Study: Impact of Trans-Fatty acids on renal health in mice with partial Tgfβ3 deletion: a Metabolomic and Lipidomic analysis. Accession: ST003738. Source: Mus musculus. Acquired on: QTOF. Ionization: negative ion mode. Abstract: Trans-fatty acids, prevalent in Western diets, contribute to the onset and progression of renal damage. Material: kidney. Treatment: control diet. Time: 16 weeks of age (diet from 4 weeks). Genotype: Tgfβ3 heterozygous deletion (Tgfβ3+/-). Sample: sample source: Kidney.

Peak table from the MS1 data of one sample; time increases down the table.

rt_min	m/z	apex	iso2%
32.81	778.954	9.6e2	-
32.81	213.016	9.5e2	-
32.83	890.951	1.8e3	-
32.83	612.960	1.8e3	-
32.83	840.953	1.7e3	-
32.83	740.961	1.7e3	-
32.83	309.174	1.6e3	-
32.83	790.957	1.6e3	-
32.83	690.964	1.6e3	-
32.83	712.952	1.5e3	-
32.83	309.964	1.4e3	-
32.83	640.966	1.3e3	-
32.83	654.979	1.1e3	-
32.83	962.935	1.1e3	-
32.83	1040.940	1.0e3	-
32.83	236.979	9.9e2	-
32.83	297.152	9.4e2	-
32.83	86.986	9.2e2	-
32.84	244.985	3.7e3	-
32.84	512.969	1.9e3	-
32.84	1065.991	1.2e3	-
32.84	412.969	1.1e3	-
32.84	626.970	1.1e3	-
32.84	178.955	1.1e3	-
32.84	262.860	1.1e3	-
32.84	1012.929	9.9e2	-
32.84	137.901	9.7e2	-
32.84	896.952	9.2e2	-
32.86	412.972	1.3e3	-
32.86	574.971	1.3e3	-
32.86	796.959	1.0e3	-
32.86	219.931	1.0e3	-
32.88	140.981	1.0e3	-
32.88	610.975	1.0e3	-
32.88	828.952	9.0e2	-
32.89	520.909	3.3e3	-
32.89	239.066	2.2e3	-
32.89	290.984	8.9e2	-
32.91	439.888	1.1e3	-
32.91	576.973	9.7e2	-
32.91	676.967	9.7e2	-
32.91	308.978	9.4e2	-
32.93	656.884	2.5e3	-
32.93	592.964	1.7e3	-
32.93	724.870	1.6e3	-
32.93	250.145	1.1e3	-
32.93	792.859	1.0e3	-
32.93	674.959	1.0e3	-
32.94	452.922	3.1e3	-
32.94	588.896	2.9e3	-
32.94	495.972	1.1e3	-
32.96	147.010	9.8e2	-
32.96	371.900	9.1e2	-
32.98	666.840	1.7e3	-
32.98	530.867	1.6e3	-
32.98	870.800	9.5e2	-
33.01	1024.940	1.0e3	-
33.03	642.960	1.2e3	-
33.03	466.873	9.6e2	-
33.03	736.825	8.9e2	-
33.04	192.929	2.9e3	-
33.04	826.956	9.0e2	-
33.06	462.879	2.1e3	-
33.06	338.867	1.1e3	-
33.06	942.941	9.2e2	-
33.06	340.857	9.0e2	-
33.08	398.887	1.8e3	-
33.08	598.853	1.7e3	-
33.08	464.879	1.3e3	-
33.08	668.840	9.7e2	-
33.08	113.989	9.0e2	-
33.09	734.827	1.3e3	-
33.09	143.937	1.0e3	-
33.09	219.952	9.5e2	-
33.11	191.931	1.3e3	-
33.11	148.955	1.1e3	-
33.14	718.851	1.1e3	-
33.14	776.961	1.0e3	-
33.14	191.945	1.0e3	-
33.14	476.831	9.4e2	-
33.16	147.893	9.7e2	-
33.18	328.904	2.3e3	-
33.18	330.898	1.5e3	-
33.18	802.812	9.3e2	-
33.18	196.962	8.8e2	-
33.19	1023.975	2.9e3	-
33.19	376.926	1.1e3	-
33.19	600.853	1.0e3	-
33.19	342.854	9.4e2	-
33.21	148.918	1.5e3	-
33.23	135.906	1.5e3	-
33.24	976.946	8.8e2	-
33.26	660.822	9.8e2	-
33.26	726.963	9.4e2	-
33.29	260.917	1.5e3	-
33.29	294.981	9.7e2	-
33.29	876.952	8.8e2	-
33.31	1026.943	9.2e2	-
33.33	1194.922	1.1e3	-
33.34	132.978	9.2e2	-
33.36	203.973	1.3e3	-
33.36	692.958	1.2e3	-
33.39	258.916	3.0e3	-
33.39	1036.993	1.5e3	-
33.39	592.836	1.0e3	-
33.41	540.822	1.2e3	-
33.41	442.886	9.8e2	-
33.41	404.847	9.1e2	-
33.41	380.921	9.0e2	-
33.43	145.895	2.7e3	-
33.43	188.942	1.8e3	-
33.43	231.931	1.6e3	-
33.43	472.834	1.6e3	-
33.43	217.952	1.6e3	-
33.43	349.904	1.5e3	-
33.43	187.942	1.4e3	-
33.43	340.856	1.4e3	-
33.43	471.836	1.1e3	-
33.43	163.978	1.1e3	-
33.44	144.897	3.3e3	-
33.44	335.862	3.2e3	-
33.44	336.860	3.1e3	-
33.44	142.896	2.4e3	-
33.44	207.968	2.2e3	-
33.44	186.935	1.9e3	-
33.44	456.861	1.9e3	-
33.44	524.850	1.5e3	-
33.44	334.868	1.4e3	-
33.44	508.874	1.3e3	-
33.44	170.912	1.3e3	-
33.44	387.877	1.3e3	-
33.44	175.910	1.1e3	-
33.46	388.874	2.9e3	-
33.46	303.912	2.5e3	-
33.46	272.959	2.1e3	-
33.46	440.887	1.9e3	-
33.46	129.937	1.4e3	-
33.46	455.863	1.3e3	-
33.46	433.871	1.3e3	-
33.46	602.795	1.1e3	-
33.46	390.875	1.1e3	-
33.46	874.944	1.1e3	-
33.46	256.894	1.1e3	-
33.46	1054.954	1.0e3	-
33.46	178.911	1.0e3	-
33.46	638.832	1.0e3	-
33.48	160.977	3.6e3	-
33.48	90.905	3.5e3	-
33.48	372.900	3.1e3	-
33.48	276.896	2.3e3	-
33.48	70.999	2.3e3	-
33.48	138.907	2.2e3	-
33.48	178.951	2.2e3	-
33.48	308.907	2.1e3	-
33.48	324.883	2.0e3	-
33.48	586.817	2.0e3	-
33.48	570.845	1.7e3	-
33.48	449.848	1.6e3	-
33.48	654.804	1.5e3	-
33.48	465.820	1.2e3	-
33.48	356.924	1.2e3	-
33.48	1004.957	1.1e3	-
33.48	274.959	1.1e3	-
33.48	716.775	1.1e3	-
33.48	732.753	1.0e3	-
33.48	467.882	9.4e2	-
33.48	670.776	9.0e2	-
33.49	450.845	3.2e3	-
33.49	136.863	3.0e3	-
33.49	418.894	2.6e3	-
33.49	122.932	2.4e3	-
33.49	502.859	2.4e3	-
33.49	86.977	2.3e3	-
33.49	275.903	2.1e3	-
33.49	262.937	2.1e3	-
33.49	144.943	2.0e3	-
33.49	166.924	1.9e3	-
33.49	518.832	1.8e3	-
33.49	564.826	1.5e3	-
33.49	408.871	1.5e3	-
33.49	184.922	1.3e3	-
33.49	134.961	1.3e3	-
33.49	150.962	1.2e3	-
33.49	724.954	1.1e3	-
33.49	520.833	1.1e3	-
33.49	632.813	1.1e3	-
33.49	664.766	9.7e2	-
33.49	534.808	9.5e2	-
33.51	294.886	3.1e3	-
33.51	310.860	2.8e3	-
33.51	142.944	2.4e3	-
33.51	800.955	2.3e3	-
33.51	750.959	2.3e3	-
33.51	140.995	2.2e3	-
33.51	211.918	2.0e3	-
33.51	137.901	2.0e3	-
33.51	182.897	1.9e3	-
33.51	207.919	1.9e3	-
33.51	466.822	1.8e3	-
33.51	468.828	1.7e3	-
